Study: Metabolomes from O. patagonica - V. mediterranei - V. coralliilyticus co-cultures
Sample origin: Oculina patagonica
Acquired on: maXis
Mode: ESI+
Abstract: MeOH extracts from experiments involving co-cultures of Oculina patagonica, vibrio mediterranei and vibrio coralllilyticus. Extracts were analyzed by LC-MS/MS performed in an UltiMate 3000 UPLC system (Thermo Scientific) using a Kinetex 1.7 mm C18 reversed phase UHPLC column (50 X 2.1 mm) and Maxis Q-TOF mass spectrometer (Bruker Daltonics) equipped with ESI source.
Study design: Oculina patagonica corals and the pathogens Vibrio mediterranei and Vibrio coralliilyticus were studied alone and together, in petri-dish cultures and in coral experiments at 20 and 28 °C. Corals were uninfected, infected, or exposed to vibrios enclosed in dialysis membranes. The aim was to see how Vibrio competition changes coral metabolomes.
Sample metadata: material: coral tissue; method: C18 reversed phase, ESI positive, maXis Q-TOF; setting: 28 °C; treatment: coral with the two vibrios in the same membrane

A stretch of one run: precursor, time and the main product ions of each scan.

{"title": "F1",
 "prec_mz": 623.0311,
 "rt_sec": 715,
 "peaks": [[623.0276, 100], [539.9962, 65], [540.0212, 53], [115.0847, 35], [393.9697, 32], [133.0974, 25], [621.3979, 23], [158.9475, 21], [415.9647, 19], [272.9433, 19], [267.9294, 18], [421.1703, 18], [271.9317, 18], [477.9793, 18], [181.9527, 18], [558.0215, 16], [423.2227, 16], [457.0266, 16]]}

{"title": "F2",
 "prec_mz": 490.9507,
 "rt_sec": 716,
 "peaks": [[423.2274, 100], [230.0418, 25], [489.3102, 20], [173.0082, 18], [145.0642, 15], [217.1062, 15], [107.9697, 14], [282.9999, 14], [489.2627, 14], [219.1058, 14], [169.0493, 13], [334.9597, 13], [280.9971, 13], [357.0353, 13], [408.1541, 12], [184.8901, 10], [359.1702, 10], [220.9595, 8]]}

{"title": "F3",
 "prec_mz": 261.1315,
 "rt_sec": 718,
 "peaks": [[261.1299, 100], [220.1893, 10], [175.1008, 7], [194.8683, 7], [176.8605, 7]]}

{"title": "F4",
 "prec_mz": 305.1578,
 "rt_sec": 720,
 "peaks": [[305.1573, 100], [215.9632, 18], [303.1521, 16], [187.0759, 15], [303.1344, 15], [286.1133, 11], [121.0792, 8]]}

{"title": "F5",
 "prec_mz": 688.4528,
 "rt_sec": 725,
 "peaks": [[406.1957, 100], [688.4476, 31], [618.4087, 24], [279.0076, 21], [621.4197, 21], [175.0361, 20], [158.9617, 19], [408.1986, 18], [685.4590, 17], [686.4113, 13], [407.1715, 13], [558.5096, 13], [324.9142, 12], [249.1131, 10], [407.2243, 10], [204.8804, 10], [397.0882, 10], [649.1890, 10]]}

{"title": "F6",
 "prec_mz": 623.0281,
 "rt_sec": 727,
 "peaks": [[623.0226, 100], [540.0040, 99], [558.0312, 43], [477.9922, 41], [393.9778, 37], [415.9813, 34], [621.4209, 31], [540.9975, 22], [542.0291, 22], [365.3242, 20], [217.0467, 20], [374.9622, 19], [620.3976, 19], [184.8979, 18], [274.9290, 18], [95.0753, 17], [141.0639, 16], [455.8191, 16]]}

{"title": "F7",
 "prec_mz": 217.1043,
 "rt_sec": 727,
 "peaks": [[217.1041, 100], [159.0692, 6], [177.1264, 6], [107.0709, 5], [176.1206, 5], [134.0702, 4], [185.0934, 4], [173.0764, 3], [175.1274, 3]]}

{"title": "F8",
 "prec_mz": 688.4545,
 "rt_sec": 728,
 "peaks": [[406.1920, 100], [407.2077, 22], [106.9649, 6], [356.2122, 5], [126.0274, 5], [686.7332, 4], [549.2817, 4], [198.0195, 4], [408.1954, 4], [208.8850, 4], [226.9482, 4], [651.4341, 4], [408.2302, 4], [345.8897, 4], [222.8828, 4], [167.0808, 4], [353.8360, 4], [271.8575, 3]]}

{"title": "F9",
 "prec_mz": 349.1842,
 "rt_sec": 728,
 "peaks": [[349.1832, 100], [347.1652, 6], [147.1165, 5], [204.0544, 5], [303.0706, 5], [217.1018, 4], [302.1306, 2]]}

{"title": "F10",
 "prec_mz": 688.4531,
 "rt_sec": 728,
 "peaks": [[406.1996, 100], [688.4537, 55], [407.2073, 19], [126.0274, 9], [384.2162, 6], [150.0085, 4], [406.1428, 4], [432.2315, 4], [301.0895, 4], [306.0452, 3], [647.4128, 3], [618.4210, 3], [349.1318, 3], [439.8057, 3], [281.0013, 3], [417.1862, 3], [630.3998, 3], [154.0972, 3]]}

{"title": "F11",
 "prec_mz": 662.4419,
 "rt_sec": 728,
 "peaks": [[662.4335, 100], [406.2036, 68], [148.0051, 53], [384.2169, 24], [407.2004, 16], [147.9857, 13], [384.1761, 12], [445.2897, 11], [420.2203, 10], [136.0689, 10], [422.1962, 10], [606.4154, 9], [558.5037, 8], [137.0527, 8], [408.1885, 8], [311.3084, 8], [347.1823, 8], [203.9115, 7]]}

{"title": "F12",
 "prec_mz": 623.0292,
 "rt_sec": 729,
 "peaks": [[540.0088, 100], [558.0155, 37], [475.9903, 35], [477.9930, 32], [331.9571, 26], [415.9778, 22], [455.9931, 21], [393.9732, 16], [413.9808, 15], [311.9431, 13], [541.0117, 12], [351.9738, 10], [269.9300, 10], [329.9597, 9], [115.0851, 9], [349.9549, 8], [479.0044, 8], [186.9674, 7]]}

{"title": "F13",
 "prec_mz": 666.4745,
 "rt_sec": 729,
 "peaks": [[148.0061, 100], [384.2131, 32], [663.4347, 16], [385.2245, 15], [558.4835, 9], [398.2243, 8], [406.2249, 7], [664.4290, 7], [162.0225, 7], [384.2743, 7], [632.4489, 7], [165.1611, 6], [664.5883, 6], [140.0395, 6], [201.1228, 6], [130.0039, 5], [385.1877, 5], [542.4210, 5]]}

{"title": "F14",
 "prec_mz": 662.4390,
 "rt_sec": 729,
 "peaks": [[662.4449, 100], [406.1993, 66], [148.0076, 39], [384.2133, 25], [407.2006, 21], [217.1073, 15], [621.4066, 12], [660.4655, 12], [126.0324, 11], [169.9866, 10], [286.2900, 10], [406.2638, 10], [179.1764, 10], [243.2122, 10], [329.1218, 9], [540.5079, 8], [376.1191, 8], [434.9005, 8]]}

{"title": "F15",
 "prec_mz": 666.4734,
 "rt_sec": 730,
 "peaks": [[148.0043, 100], [384.2199, 96], [663.4376, 45], [130.0057, 20], [540.4882, 18], [558.4835, 18], [664.4223, 14], [386.2209, 14], [385.2409, 14], [622.0182, 13], [103.0764, 12], [664.5490, 12], [402.2024, 12], [406.1896, 12], [248.0570, 10], [149.0057, 10], [243.1325, 9], [279.2365, 9]]}

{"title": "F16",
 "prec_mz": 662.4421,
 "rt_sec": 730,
 "peaks": [[662.4381, 100], [406.2055, 66], [384.2113, 42], [558.4828, 22], [136.0621, 21], [396.2170, 20], [278.2866, 16], [407.1980, 14], [216.9213, 13], [148.0170, 13], [396.2897, 12], [595.1766, 12], [218.9223, 11], [156.0286, 10], [111.0833, 10], [286.9583, 10], [501.0215, 10], [361.1099, 10]]}

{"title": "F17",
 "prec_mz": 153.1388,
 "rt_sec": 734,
 "peaks": [[153.1369, 100], [125.1034, 27], [137.0925, 19], [110.0847, 11], [136.0857, 10], [136.1166, 7], [96.0789, 7], [111.0865, 7], [96.1064, 7], [135.0867, 7], [108.0758, 7], [138.0949, 7], [113.1032, 6], [95.0672, 5], [136.0609, 5], [109.0476, 5], [150.9253, 4], [121.0771, 4]]}

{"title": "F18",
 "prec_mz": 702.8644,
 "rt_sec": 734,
 "peaks": [[226.9482, 100], [158.9620, 26], [362.9309, 23], [294.9368, 7], [430.9065, 7], [636.4250, 7], [227.9521, 5], [191.0162, 4], [184.0633, 4], [179.1409, 3], [700.5460, 3], [144.1071, 3], [159.9629, 3], [608.2972, 3], [620.4383, 3], [628.4600, 3], [643.5133, 3], [216.1875, 3]]}

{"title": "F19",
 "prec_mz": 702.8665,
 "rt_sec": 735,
 "peaks": [[226.9517, 100], [362.9218, 41], [158.9649, 20], [294.9405, 18], [430.9087, 16], [187.9916, 14], [227.9485, 9], [700.5696, 9], [498.9162, 7], [339.2392, 7], [414.1905, 7], [438.0049, 7], [120.9713, 7], [498.8793, 5], [268.2230, 5], [563.8441, 5], [117.0731, 5], [365.8652, 5]]}

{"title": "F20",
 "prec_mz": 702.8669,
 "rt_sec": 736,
 "peaks": [[226.9538, 100], [158.9653, 23], [700.5519, 14], [362.9434, 11], [263.1363, 9], [562.8929, 8], [194.9949, 8], [183.1248, 7], [436.7992, 7], [292.9379, 7], [95.0816, 6], [135.0857, 6], [566.9012, 6], [644.0404, 6], [235.1684, 6], [430.9309, 6], [688.5186, 6], [423.1934, 6]]}

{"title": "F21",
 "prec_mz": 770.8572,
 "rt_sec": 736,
 "peaks": [[184.0695, 100], [226.9524, 78], [362.9338, 17], [158.9603, 16], [430.9090, 8], [196.0726, 7], [388.0199, 7], [480.9365, 7], [104.1097, 7], [651.6981, 6], [352.8845, 6], [421.8685, 6], [601.0966, 6], [712.4674, 6], [185.0674, 6], [498.8297, 6], [263.2743, 6], [287.0114, 5]]}

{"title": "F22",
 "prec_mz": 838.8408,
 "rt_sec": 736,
 "peaks": [[226.9558, 100], [362.9291, 26], [158.9636, 20], [364.9332, 13], [566.9028, 9], [600.7988, 8], [424.9019, 7], [404.9139, 7], [218.0548, 6], [430.9050, 6], [498.8965, 6], [168.0729, 6], [653.5580, 6], [430.8679, 6], [435.1088, 6], [265.1243, 6], [200.1125, 5], [436.2173, 5]]}

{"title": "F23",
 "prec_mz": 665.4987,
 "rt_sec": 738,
 "peaks": [[622.0309, 100], [148.0126, 39], [540.4778, 37], [558.4849, 29], [665.5021, 25], [384.2027, 14], [663.4630, 12], [442.2692, 11], [623.0227, 10], [127.0682, 9], [147.9834, 9], [129.0156, 9], [662.4041, 9], [624.1699, 8], [439.2173, 8], [318.7778, 7], [559.4959, 7], [155.0077, 7]]}

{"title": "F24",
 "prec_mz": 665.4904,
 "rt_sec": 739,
 "peaks": [[622.0202, 100], [559.4907, 35], [148.0125, 32], [558.4812, 25], [184.0714, 19], [623.0242, 19], [541.4717, 16], [542.9396, 11], [384.2110, 11], [418.7403, 11], [369.8429, 10], [211.9506, 10], [540.4685, 10], [337.3049, 10], [258.2133, 9], [560.5070, 9], [540.0052, 9], [662.4296, 9]]}

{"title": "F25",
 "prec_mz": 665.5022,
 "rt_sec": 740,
 "peaks": [[622.0293, 100], [622.1430, 20], [184.0731, 18], [540.5563, 17], [539.9967, 16], [558.4938, 16], [387.0124, 14], [541.4616, 13], [177.1721, 13], [178.2112, 13], [559.4628, 13], [663.4543, 13], [196.8762, 12], [210.8968, 12], [148.0170, 12], [624.0534, 12], [515.5306, 12], [565.0117, 12]]}

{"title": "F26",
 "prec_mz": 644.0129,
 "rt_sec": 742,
 "peaks": [[500.4908, 100], [262.2583, 89], [518.4841, 53], [519.5032, 53], [263.2575, 49], [502.4986, 29], [281.2645, 21], [280.2654, 21], [501.4979, 20], [105.0695, 18], [282.2676, 18], [137.1239, 18], [306.2879, 18], [323.2273, 18], [126.0233, 16], [520.4514, 16], [280.2886, 16], [522.0842, 16]]}

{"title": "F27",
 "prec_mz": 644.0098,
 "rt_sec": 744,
 "peaks": [[262.2591, 100], [644.0142, 71], [500.4809, 68], [501.4986, 37], [519.4951, 24], [209.1201, 19], [518.4775, 18], [268.9107, 17], [242.8942, 15], [245.9173, 15], [256.2696, 14], [138.0551, 13], [250.8667, 13], [281.9031, 13], [108.0916, 12], [429.0294, 12], [115.9621, 12], [203.1758, 12]]}

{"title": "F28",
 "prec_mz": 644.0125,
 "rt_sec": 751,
 "peaks": [[644.0065, 100], [186.8983, 14], [381.0167, 12], [266.9153, 11], [181.1704, 11], [441.7314, 11], [519.5136, 11], [214.9225, 10], [458.3868, 10], [461.0162, 10], [500.4436, 9], [537.2238, 9], [250.9284, 9], [387.7671, 9], [284.9334, 9], [394.8883, 9], [126.0244, 8], [262.2530, 8]]}

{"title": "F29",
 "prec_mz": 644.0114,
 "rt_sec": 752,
 "peaks": [[644.0135, 100], [475.1955, 14], [498.6703, 13], [188.0491, 11], [194.9772, 10], [318.7928, 10], [420.9331, 10], [481.7581, 9], [567.7052, 9], [174.8942, 9], [549.1747, 9], [230.8836, 9], [605.5832, 9], [186.9039, 8], [219.2194, 8], [336.8801, 8], [389.7281, 8], [555.6097, 8]]}

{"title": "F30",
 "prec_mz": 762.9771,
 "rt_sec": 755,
 "peaks": [[677.9555, 100], [721.9486, 91], [739.9663, 70], [695.9517, 44], [602.0140, 29], [722.9899, 26], [250.9289, 22], [230.8815, 20], [539.9882, 20], [696.9946, 20], [477.9928, 19], [564.0425, 18], [680.8500, 17], [740.9551, 16], [677.8514, 16], [517.9915, 15], [496.2051, 15], [544.3365, 15]]}

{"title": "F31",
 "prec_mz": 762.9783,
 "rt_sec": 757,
 "peaks": [[677.9692, 100], [695.9606, 86], [721.9438, 84], [696.9941, 39], [602.0239, 29], [722.9838, 27], [678.9706, 26], [739.9653, 22], [622.0406, 18], [502.0164, 18], [723.9714, 18], [752.3727, 18], [479.0079, 17], [295.9029, 17], [248.9119, 16], [673.9498, 16], [659.5752, 16], [250.8661, 16]]}

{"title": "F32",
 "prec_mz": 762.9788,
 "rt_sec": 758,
 "peaks": [[677.9603, 100], [695.9658, 89], [721.9509, 69], [739.9631, 58], [602.0228, 50], [539.9976, 32], [678.9604, 20], [564.0212, 20], [693.9733, 19], [722.9530, 18], [177.9863, 17], [519.9715, 17], [705.9839, 17], [502.0074, 15], [617.3340, 14], [678.2804, 14], [617.8979, 14], [359.1150, 14]]}

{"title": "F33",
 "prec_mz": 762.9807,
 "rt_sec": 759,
 "peaks": [[677.9729, 100], [602.0219, 53], [721.9665, 44], [695.9796, 36], [739.9791, 33], [540.0087, 21], [679.0224, 21], [695.9282, 21], [719.9889, 20], [722.9681, 19], [230.8922, 17], [678.9708, 15], [705.9756, 15], [675.9650, 14], [189.9183, 13], [316.7949, 13], [295.9916, 13], [696.9926, 13]]}

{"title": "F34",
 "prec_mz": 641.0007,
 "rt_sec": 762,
 "peaks": [[602.0267, 100], [641.0051, 80], [569.0033, 49], [566.3293, 47], [555.6934, 46], [232.0273, 44], [535.6536, 44], [550.6582, 44], [604.0503, 44], [260.8409, 42], [622.0462, 42], [601.9938, 42], [189.0717, 39], [429.7945, 37], [334.3997, 36], [186.9052, 36], [144.9229, 35], [348.7921, 35]]}

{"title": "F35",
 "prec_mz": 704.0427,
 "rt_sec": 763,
 "peaks": [[644.0175, 100], [545.1279, 17], [490.8245, 14], [646.0276, 14], [314.9745, 14], [582.9695, 13], [141.1157, 12], [600.1863, 12], [603.9028, 12], [655.2783, 12], [420.8694, 10], [371.7949, 10], [447.7018, 10], [698.9573, 10], [385.2759, 10], [588.6288, 9], [246.8926, 9], [259.8901, 9]]}

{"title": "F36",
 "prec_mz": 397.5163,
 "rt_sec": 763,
 "peaks": [[115.9603, 100], [133.9701, 70], [113.9662, 44], [115.9410, 39], [298.9698, 36], [256.9593, 28], [297.9649, 24], [346.9933, 24], [316.9889, 24], [255.9418, 23], [277.9728, 21], [328.9761, 21], [220.8673, 20], [308.9778, 18], [332.9414, 17], [247.9514, 16], [326.7816, 16], [326.9751, 16]]}

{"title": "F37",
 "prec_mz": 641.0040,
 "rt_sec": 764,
 "peaks": [[602.0121, 100], [491.3710, 43], [567.4348, 38], [479.7978, 35], [454.9252, 34], [641.0076, 30], [506.7402, 30], [603.0166, 30], [510.7759, 30], [344.8719, 28], [264.8708, 28], [244.1231, 27], [526.6733, 26], [590.7219, 26], [458.7270, 25], [532.7289, 25], [499.1415, 25], [242.9320, 24]]}

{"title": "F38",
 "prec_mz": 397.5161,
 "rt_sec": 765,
 "peaks": [[115.9582, 100], [133.9673, 75], [295.9825, 24], [336.9750, 21], [286.9660, 20], [346.9877, 19], [277.9724, 19], [316.9800, 18], [329.9654, 18], [325.9749, 16], [245.9353, 15], [393.9596, 12], [348.9900, 12], [331.9562, 12], [316.8744, 12], [335.1340, 12], [308.9635, 12], [337.1966, 11]]}

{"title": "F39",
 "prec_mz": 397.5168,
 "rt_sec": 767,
 "peaks": [[115.9567, 100], [133.9705, 57], [157.9664, 27], [375.9645, 23], [318.9862, 21], [125.9828, 20], [149.0158, 19], [113.9631, 17], [271.9243, 16], [394.9671, 16], [331.9578, 16], [317.9890, 15], [204.9833, 14], [355.9460, 13], [393.9628, 13], [203.0115, 13], [307.9682, 13], [168.0076, 12]]}

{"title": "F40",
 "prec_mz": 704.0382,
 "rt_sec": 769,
 "peaks": [[644.0023, 100], [602.0363, 24], [607.6700, 18], [456.1218, 18], [473.7803, 16], [632.6187, 16], [281.1597, 15], [559.2815, 15], [490.2494, 14], [338.9973, 14], [297.8986, 14], [503.5913, 14], [504.1360, 14], [433.0408, 13], [622.0391, 13], [686.9860, 13], [429.7378, 12], [474.7715, 12]]}

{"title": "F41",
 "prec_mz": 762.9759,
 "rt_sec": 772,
 "peaks": [[677.9649, 100], [695.9741, 61], [602.0200, 41], [678.9825, 34], [721.9735, 32], [739.9529, 31], [622.0370, 23], [613.9297, 22], [341.3057, 21], [539.9944, 21], [740.0112, 17], [288.8917, 15], [694.9783, 15], [720.9431, 15], [740.9809, 15], [658.9452, 14], [544.0238, 14], [659.8600, 14]]}

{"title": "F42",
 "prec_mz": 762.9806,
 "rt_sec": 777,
 "peaks": [[677.9625, 100], [721.9570, 52], [622.0274, 33], [602.0305, 33], [739.9626, 32], [740.9713, 20], [678.0165, 19], [678.9805, 18], [695.9583, 17], [601.9689, 15], [602.9999, 15], [722.0284, 14], [563.9996, 14], [540.0222, 13], [574.9087, 13], [528.9255, 13], [461.7245, 13], [561.1393, 13]]}

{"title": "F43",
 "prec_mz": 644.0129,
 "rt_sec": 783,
 "peaks": [[644.0067, 100], [602.0225, 38], [470.9893, 17], [534.6854, 17], [535.8682, 16], [603.0120, 14], [133.9707, 12], [601.9597, 12], [609.0534, 11], [584.0862, 11], [426.8218, 11], [456.0428, 10], [581.9561, 9], [624.0281, 9], [635.0356, 9], [637.9868, 9], [489.9124, 9], [539.9921, 9]]}

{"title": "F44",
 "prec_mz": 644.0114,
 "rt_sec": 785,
 "peaks": [[644.0042, 100], [602.0170, 20], [270.7982, 15], [582.0116, 13], [356.8782, 12], [640.0178, 11], [451.1612, 11], [447.8830, 10], [434.8546, 10], [250.9168, 9], [542.0032, 9], [273.9654, 9], [618.9627, 9], [221.9768, 9], [591.7084, 8], [520.0027, 8], [474.0174, 7], [541.1605, 7]]}

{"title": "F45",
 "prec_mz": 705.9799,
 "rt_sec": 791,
 "peaks": [[644.0035, 100], [488.1521, 20], [473.2424, 19], [643.9337, 15], [602.0427, 14], [677.9993, 13], [638.9286, 11], [535.8401, 11], [336.0200, 10], [621.9759, 10], [519.9635, 8], [591.6599, 8], [480.7284, 8], [491.7980, 8], [639.9905, 8], [563.0319, 8], [622.0222, 7], [579.9602, 6]]}

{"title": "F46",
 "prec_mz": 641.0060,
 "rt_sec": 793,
 "peaks": [[602.0240, 100], [631.1061, 66], [603.0095, 40], [290.9716, 38], [405.2799, 36], [270.0002, 35], [604.0256, 31], [429.0775, 29], [540.9826, 29], [477.1019, 28], [456.9887, 28], [591.3553, 27], [316.8085, 26], [621.9653, 25], [477.2129, 23], [598.0422, 23], [480.7688, 22], [602.0836, 20]]}

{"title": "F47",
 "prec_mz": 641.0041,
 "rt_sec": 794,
 "peaks": [[602.0240, 100], [432.9637, 35], [494.7309, 31], [366.8383, 26], [430.1219, 26], [415.9619, 24], [384.1468, 23], [418.7613, 20], [540.0192, 20], [538.0314, 20], [396.7549, 19], [302.8307, 18], [405.7953, 16], [436.8096, 16], [420.7034, 15], [537.4291, 13], [603.0087, 12]]}

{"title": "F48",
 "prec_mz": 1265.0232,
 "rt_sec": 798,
 "peaks": [[644.0148, 100], [645.0303, 20], [644.9876, 16], [583.6340, 16], [644.9324, 14], [540.7337, 10], [894.9453, 8], [948.5056, 8], [365.9494, 8], [646.0308, 8], [1263.3699, 7], [729.9478, 7], [1119.3818, 7], [564.6041, 6], [1204.3376, 6], [778.9457, 6], [1215.6387, 4]]}

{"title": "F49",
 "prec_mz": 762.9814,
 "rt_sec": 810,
 "peaks": [[677.9598, 100], [602.0281, 45], [695.9752, 43], [721.9599, 33], [675.9491, 25], [739.9641, 24], [492.8206, 20], [541.0005, 17], [290.9348, 17], [194.0359, 16], [706.9924, 16], [316.9802, 14], [352.9459, 14], [722.3029, 14], [722.9529, 13], [267.1039, 11], [604.0146, 11], [643.9924, 11]]}

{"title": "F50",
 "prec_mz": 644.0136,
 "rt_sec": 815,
 "peaks": [[644.0193, 100], [602.0181, 21], [603.0460, 16], [398.8258, 14], [331.0062, 11], [330.9443, 10], [540.0175, 10], [396.8452, 9], [602.3563, 9], [538.0177, 9], [501.9634, 7], [542.9933, 7], [639.9973, 7], [439.7917, 7], [541.9989, 6], [471.7875, 6], [291.1276, 6], [436.9837, 5]]}

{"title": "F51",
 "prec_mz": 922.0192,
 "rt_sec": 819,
 "peaks": [[922.0152, 100], [728.9106, 17], [673.9370, 14], [140.0721, 11], [301.1493, 11], [133.9698, 11], [168.9827, 9], [240.0282, 9], [258.9418, 8], [589.8047, 7], [645.0195, 7], [790.0081, 6], [729.9512, 6], [751.7632, 6], [643.9992, 5], [664.9020, 5], [842.8926, 5], [409.7559, 5]]}

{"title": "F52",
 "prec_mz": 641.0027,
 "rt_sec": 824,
 "peaks": [[602.0135, 100], [349.0008, 35], [540.0071, 35], [289.0140, 26], [581.8582, 25], [604.0078, 24], [318.8588, 20], [533.9446, 19], [563.0251, 17], [602.9959, 15]]}

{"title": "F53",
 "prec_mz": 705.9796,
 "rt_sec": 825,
 "peaks": [[644.0134, 100], [705.9874, 57], [209.0773, 12], [639.6570, 11], [603.0087, 11], [140.0663, 11], [602.0289, 10], [645.0037, 10], [665.0196, 10], [602.9355, 9], [622.0453, 9], [645.0399, 9], [169.0026, 9], [584.8660, 9], [497.9794, 8], [527.1995, 8], [536.9139, 8], [540.0189, 8]]}

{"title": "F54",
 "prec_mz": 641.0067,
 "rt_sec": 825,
 "peaks": [[602.0208, 100], [641.0121, 33], [300.9933, 26], [582.0314, 23], [583.0226, 22], [478.6873, 22], [603.0368, 22], [321.2091, 21], [602.9571, 21], [481.6943, 19], [536.9149, 18], [604.0288, 15], [500.0315, 14], [623.0057, 14], [637.9766, 14], [341.1438, 14], [598.0719, 13], [601.9360, 13]]}

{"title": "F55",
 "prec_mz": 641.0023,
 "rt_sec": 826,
 "peaks": [[602.0283, 100], [603.0191, 34], [601.9831, 31], [456.9866, 21], [602.9819, 19], [540.0200, 17], [410.1053, 17], [582.0153, 16], [550.7673, 14], [604.9868, 13], [319.9744, 12], [591.9858, 11], [600.9349, 10], [619.9672, 10], [601.0738, 9], [606.5020, 8], [538.0129, 7], [231.7475, 6]]}
